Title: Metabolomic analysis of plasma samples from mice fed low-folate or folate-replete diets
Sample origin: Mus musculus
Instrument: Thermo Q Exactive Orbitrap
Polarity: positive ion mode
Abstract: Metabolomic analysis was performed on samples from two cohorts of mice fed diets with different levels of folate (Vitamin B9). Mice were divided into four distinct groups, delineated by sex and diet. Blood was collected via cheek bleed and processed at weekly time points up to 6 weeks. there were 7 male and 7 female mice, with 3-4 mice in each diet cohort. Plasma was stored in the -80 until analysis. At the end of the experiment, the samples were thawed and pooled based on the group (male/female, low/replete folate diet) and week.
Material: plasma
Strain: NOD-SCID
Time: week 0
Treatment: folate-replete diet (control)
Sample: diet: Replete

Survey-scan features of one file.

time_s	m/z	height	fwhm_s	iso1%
99	809.586	1.2e7	18	-
99	768.588	1.6e6	20	53
100	784.582	6.7e7	18	47
100	810.599	3.6e7	21	49
100	84.284	1.3e7	14	-
100	84.396	6.3e6	14	-
100	87.175	2.9e6	15	-
100	744.553	2.7e6	16	-
100	90.066	1.6e6	21	-
100	792.588	1.5e6	20	64
100	89.616	1.4e6	20	-
100	92.732	1.2e6	18	-
100	798.597	1.2e6	21	58
101	135.102	6.9e6	9	-
101	84.283	3.5e6	13	-
101	263.237	3.3e6	13	22
101	310.310	2.4e6	15	25
101	84.508	1.8e6	10	-
101	701.557	1.4e6	17	51
102	786.598	1.2e8	22	47
102	282.279	5.8e7	14	19
102	393.286	3.4e7	15	24
102	376.259	2.4e7	15	24
102	280.263	2.4e7	11	22
102	772.583	6.3e6	22	47
102	703.573	5.2e6	22	45
102	650.438	1.7e6	20	42
102	766.572	1.6e6	17	45
102	265.252	1.6e6	14	20
102	758.639	1.5e6	16	-
102	87.398	1.3e6	18	-
104	87.399	5.8e6	18	-
104	762.589	5.6e6	22	22
104	125.000	3.7e6	13	-
104	87.511	2.8e6	22	-
104	734.568	2.6e6	21	54
104	732.552	2.2e6	17	-
104	85.076	1.7e6	9	-
104	813.681	1.3e6	70	-
104	768.551	1.2e6	20	-
105	256.263	2.5e6	18	24
105	346.168	1.8e6	10	-
105	563.551	1.8e6	13	48
105	800.614	1.6e6	24	53
105	279.232	1.5e6	14	-
105	185.077	1.1e6	33	-
106	239.164	8.5e6	8	15
106	552.403	1.3e6	21	36
106	171.138	1.2e6	10	-
106	254.248	1.2e6	15	-
107	525.375	3.6e7	25	-
107	538.387	2.1e6	23	-
107	585.271	1.7e6	11	40
108	550.388	2.0e6	17	-
108	219.195	1.5e6	9	-
109	568.339	4.5e7	23	35
109	546.356	1.6e7	24	32
109	548.373	2.4e6	22	35
110	524.371	1.3e8	25	-
110	544.340	5.1e7	23	29
110	184.073	2.0e7	32	-
110	526.377	6.8e6	25	18
110	280.136	5.0e6	15	18
110	163.075	1.8e6	10	-
110	511.359	1.8e6	22	20
112	191.164	1.0e8	9	10
112	115.112	2.4e7	8	8
112	173.154	5.6e6	10	13
112	253.143	3.7e6	8	15
112	208.191	3.3e6	9	-
112	526.292	2.8e6	20	31
112	156.138	2.3e6	9	-
112	502.293	2.3e6	20	31
112	100.076	1.7e6	10	-
112	508.339	1.7e6	20	-
112	520.381	1.5e6	13	-
113	521.343	8.7e7	22	-
113	522.356	7.0e7	23	28
113	478.293	3.5e6	21	25
113	228.196	3.1e6	21	-
113	520.299	1.9e6	20	-
113	480.309	1.3e6	17	26
113	268.154	1.2e6	9	-
114	135.102	6.7e6	20	-
114	520.308	1.4e6	13	-
115	115.112	1.5e7	9	12
115	542.324	1.2e7	22	29
115	454.293	3.3e6	18	29
116	496.340	3.4e8	22	27
116	520.340	2.9e8	22	-
116	510.355	6.3e6	23	-
116	237.148	5.8e6	13	17
116	518.323	5.0e6	29	-
116	482.324	4.8e6	22	30
116	482.360	1.8e6	18	-
116	296.131	1.5e6	13	-
116	254.211	1.4e6	7	-
116	149.060	1.3e6	8	-
116	251.185	1.3e6	9	-
117	494.324	7.9e6	18	-
117	255.159	2.6e6	9	18
117	269.099	1.8e6	21	-
118	149.023	2.1e6	388	-
118	991.671	1.5e6	15	52
118	243.101	1.3e6	10	-
118	181.086	1.2e6	8	-
120	468.308	2.1e6	15	-
120	519.327	1.3e6	25	-
121	476.306	5.4e6	9	24
121	495.328	2.2e6	20	-
121	370.295	1.2e6	14	-
122	432.280	1.2e7	9	18
122	172.133	1.3e6	180	-
122	216.196	1.2e6	13	-
123	149.117	2.0e7	6	8
123	131.107	3.6e6	6	-
124	73.065	2.6e7	6	-
124	388.254	2.2e7	8	17
124	244.191	1.8e7	7	13
124	371.227	2.8e6	7	-
124	198.185	2.8e6	8	12
124	512.335	1.7e6	14	25
124	193.144	1.7e6	7	-
124	208.170	1.3e6	6	-
125	226.180	5.1e7	7	14
125	180.175	2.8e6	6	-
125	135.095	1.7e6	6	-
127	344.228	2.9e7	7	15
127	327.201	8.8e6	8	15
127	498.288	1.2e6	7	-
128	135.102	4.2e8	8	7
128	117.091	2.7e7	8	6
128	114.091	2.6e7	7	6
128	130.086	1.4e7	8	7
128	152.128	1.3e7	8	7
128	312.218	4.3e6	7	14
128	533.325	3.0e6	9	30
128	480.278	1.8e6	8	31
128	428.302	1.3e6	5	-
128	311.222	1.2e6	7	-
129	89.060	5.5e7	6	4
129	73.065	3.2e7	6	5
129	300.201	2.3e7	6	14
129	516.299	1.6e6	8	34
129	91.075	1.4e6	7	-
130	283.175	2.6e7	6	13
130	212.165	4.9e6	7	-
130	346.222	3.6e6	9	-
130	230.175	1.6e6	5	-
130	380.255	1.3e6	8	28
131	302.196	2.7e8	5	16
131	239.149	6.9e7	5	10
131	248.222	1.4e7	8	17
131	256.175	9.0e6	5	10
131	222.058	4.6e6	6	9
131	267.134	4.0e6	6	-
131	133.086	3.7e6	8	-
131	426.321	2.4e6	5	-
131	198.149	2.3e6	5	-
131	177.112	2.1e6	8	-
131	462.197	1.9e6	3	29
131	102.091	1.8e6	5	-
131	297.144	1.7e6	8	19
131	209.117	1.5e6	6	-
132	412.209	2.8e6	12	19
132	402.212	1.8e6	7	29
135	247.166	2.8e6	22	14
136	195.123	2.2e7	15	9
136	120.081	2.4e6	8	-
137	279.134	2.1e6	35	-
137	208.097	1.8e6	23	-
138	166.086	1.5e6	26	10
141	84.284	1.4e6	16	-
142	114.091	6.5e6	16	-
143	246.206	8.7e6	22	-
146	247.210	1.1e6	23	-
148	124.087	4.9e6	28	7
152	146.980	2.0e6	30	-
152	138.091	1.3e6	13	11
156	255.065	2.6e6	17	17
159	151.097	8.7e6	15	7
159	89.060	3.5e6	17	-
159	100.076	1.2e6	18	-
160	168.123	1.1e6	15	15
163	194.081	8.3e6	28	10
168	146.980	2.3e6	17	-
171	202.180	1.4e8	19	12
172	85.076	1.6e6	9	-
181	123.055	5.7e7	11	7
183	154.050	2.8e6	12	9
184	136.039	2.2e6	11	9
185	167.093	3.5e6	13	8
185	144.066	1.1e6	23	-
187	246.170	4.9e6	24	-
187	190.050	1.5e6	17	12
190	247.108	2.9e6	17	15
191	153.066	1.3e7	18	7
191	125.071	3.5e6	131	7
191	199.108	1.7e6	14	9
196	148.097	1.7e6	14	6
197	130.086	3.8e6	14	6
197	170.118	1.4e6	29	11
199	116.071	4.7e6	16	6
202	140.082	2.2e6	13	7
212	134.081	5.6e6	12	5
212	233.092	1.9e6	19	14
212	106.086	1.6e6	11	5
212	185.092	1.2e6	26	10
213	154.061	2.5e6	19	8
214	130.065	1.2e6	18	8
218	142.086	1.3e6	18	9
219	85.076	1.2e6	6	-
221	232.154	2.4e7	25	12
221	121.040	1.8e6	13	5
221	139.050	1.2e6	18	-
225	158.027	1.5e6	22	7
231	168.066	6.5e6	14	9
231	150.055	5.2e6	14	10
239	137.046	1.7e6	16	5
243	206.081	2.2e6	15	11
244	134.060	1.1e7	13	9
245	147.044	1.2e6	16	-
246	144.982	7.2e6	162	-
249	160.133	2.0e6	20	-
249	297.144	1.2e6	49	15
250	197.129	1.9e6	28	11
253	202.086	1.5e6	26	13
260	431.097	1.3e6	30	24
262	139.050	8.5e6	14	7
262	114.055	6.5e6	20	6
265	126.066	1.7e6	20	6
266	217.118	1.5e6	31	-
274	220.118	1.9e7	33	10
274	242.100	2.1e6	26	10
274	114.056	1.9e6	7	-
278	258.170	1.2e7	13	13
281	115.063	1.3e6	16	5
282	114.066	1.1e8	17	5
282	218.139	3.8e7	24	12
282	227.125	2.7e6	11	8
282	166.072	2.5e6	20	-
283	117.085	2.7e7	16	-
283	325.154	1.4e6	19	12
286	339.141	1.9e6	12	17
289	166.086	2.9e7	6	-
289	226.082	3.8e6	18	13
290	124.087	2.8e6	12	-
292	112.051	1.3e6	17	-
294	89.060	1.2e6	73	-
296	158.118	5.8e7	19	8
300	213.098	5.4e6	43	-
301	120.081	1.1e8	18	8
301	138.055	3.7e6	18	9
301	124.087	3.4e6	19	-
301	118.065	2.2e6	15	13
301	103.054	2.0e6	11	9
302	166.086	1.2e8	19	10
302	129.105	4.6e7	20	-
302	175.110	4.0e6	18	-
302	214.091	3.4e6	44	-
302	149.060	1.7e6	18	10
302	229.155	1.7e6	25	13
303	176.114	5.0e7	19	-
303	128.101	3.4e6	13	-
305	121.084	7.6e6	8	4
305	131.049	1.7e6	19	-
305	111.081	1.6e6	19	-
308	212.095	7.6e7	44	-
310	112.051	1.5e6	5	-
312	144.982	6.8e6	36	-
318	141.066	1.7e6	25	-
322	124.087	2.7e6	7	-
324	137.046	2.0e7	13	5
325	112.051	8.8e6	14	5
326	125.071	2.9e6	23	-
329	86.096	5.5e6	6	-
334	133.105	3.2e6	6	-
334	262.165	1.7e6	22	-
335	86.096	2.1e7	6	-
335	129.105	1.2e6	22	-
335	102.066	1.2e6	12	-
337	145.105	1.0e7	11	3
337	287.196	1.2e6	8	14
338	144.102	1.4e8	19	8
343	209.092	1.9e6	17	16
345	132.102	1.1e8	17	7
345	86.096	4.0e7	10	6
345	219.170	1.8e6	10	11
346	139.119	2.0e7	13	1
346	135.102	1.0e7	9	-
346	92.110	8.3e6	13	-
353	76.076	2.7e7	16	3
353	135.102	8.8e6	7	-
353	118.086	2.2e6	15	-
354	144.982	6.6e6	7	-
354	204.131	2.1e6	16	-
355	151.144	2.6e6	13	-
357	85.028	3.5e6	17	5
357	202.119	3.0e6	20	12
357	112.050	2.4e6	7	-
357	145.050	1.4e6	17	-
357	186.112	1.2e6	15	11
358	204.123	4.3e8	19	10
358	137.046	1.2e7	5	-
358	125.071	2.2e6	54	-
360	144.982	7.1e6	6	-
360	119.090	2.5e6	3	-
361	86.096	2.0e7	8	-
361	204.113	3.5e6	17	10
361	205.121	1.4e6	16	-
362	135.102	1.0e7	22	-
362	130.086	5.0e6	18	-
362	89.060	1.2e6	11	-
363	271.140	5.7e6	20	11
364	86.096	3.0e7	6	-
364	184.064	1.6e6	13	-
365	124.087	4.7e6	34	-
365	193.155	1.9e6	14	14
367	118.081	3.4e6	13	-
368	86.096	3.6e7	12	6
369	139.119	2.0e7	16	-
369	92.110	1.0e7	13	-
369	118.091	5.0e6	16	-
370	118.053	3.0e6	16	-
371	118.082	6.6e6	12	3
371	150.058	3.5e6	4	-
371	118.092	2.4e6	15	-
371	118.080	1.8e6	13	10
371	118.093	1.4e6	15	-
373	235.165	7.7e6	11	12
373	307.044	4.3e6	18	13
374	118.086	7.6e8	15	6
374	137.046	7.5e7	18	-
374	291.070	1.1e7	18	11
374	269.088	1.0e7	18	12
374	559.150	2.2e6	12	-
374	138.043	1.2e6	16	-
375	119.083	2.6e6	16	-
377	198.087	6.4e6	15	10
377	89.060	1.3e6	26	-
377	102.055	1.2e6	7	-
378	473.177	3.4e6	12	29
381	144.982	6.3e6	9	-
381	248.149	3.0e6	16	13
382	810.599	1.7e6	80	-
382	788.608	1.3e6	42	-
382	834.600	1.2e6	75	-
383	133.032	3.6e7	14	6
383	141.066	1.2e7	7	-
383	151.062	4.7e6	14	7
383	102.055	1.7e6	13	-
384	150.058	7.9e7	14	0
384	104.053	1.2e7	12	3
384	758.567	1.0e7	103	46
384	132.081	3.7e6	8	11
384	784.583	2.1e6	76	50
384	158.068	1.3e6	14	-
384	155.069	1.3e6	15	-
384	188.064	1.2e6	14	-
385	156.072	3.2e7	15	-
385	138.049	1.5e7	16	-
385	146.060	1.0e7	16	10
385	109.063	3.9e6	15	-
385	409.186	2.9e6	13	23
385	164.092	1.8e6	15	-
385	249.061	1.4e6	20	15
387	188.071	2.0e8	16	12
387	205.097	1.0e8	16	13
387	227.079	9.8e6	15	12
387	144.081	5.9e6	15	10
387	159.092	5.9e6	15	9
387	118.065	4.7e6	12	12
387	267.134	4.6e6	21	18
387	170.060	2.6e6	15	16
387	243.053	1.9e6	16	11
387	135.028	1.6e6	15	11
388	786.599	7.0e6	103	49
390	123.055	6.8e6	15	-
392	820.265	1.6e6	24	59
392	282.119	1.1e6	15	15
395	138.055	7.4e7	14	7
396	112.051	2.6e6	5	-
397	125.071	2.5e6	60	-
398	146.980	3.3e6	63	-
400	130.050	2.0e6	17	-
401	189.087	2.4e6	14	7
402	146.060	2.8e6	11	-
403	132.102	2.8e6	6	-
403	244.093	2.7e6	12	9
403	139.058	1.9e6	6	-
404	135.102	9.2e6	30	-
404	112.051	5.0e6	12	4
404	233.915	2.1e6	44	-
405	235.913	1.9e6	40	-
410	118.123	1.3e6	12	10
413	139.050	1.6e8	13	7
413	121.040	5.4e6	12	5
413	204.134	1.6e6	15	10
413	140.048	1.2e6	13	7
414	146.980	3.6e6	33	-
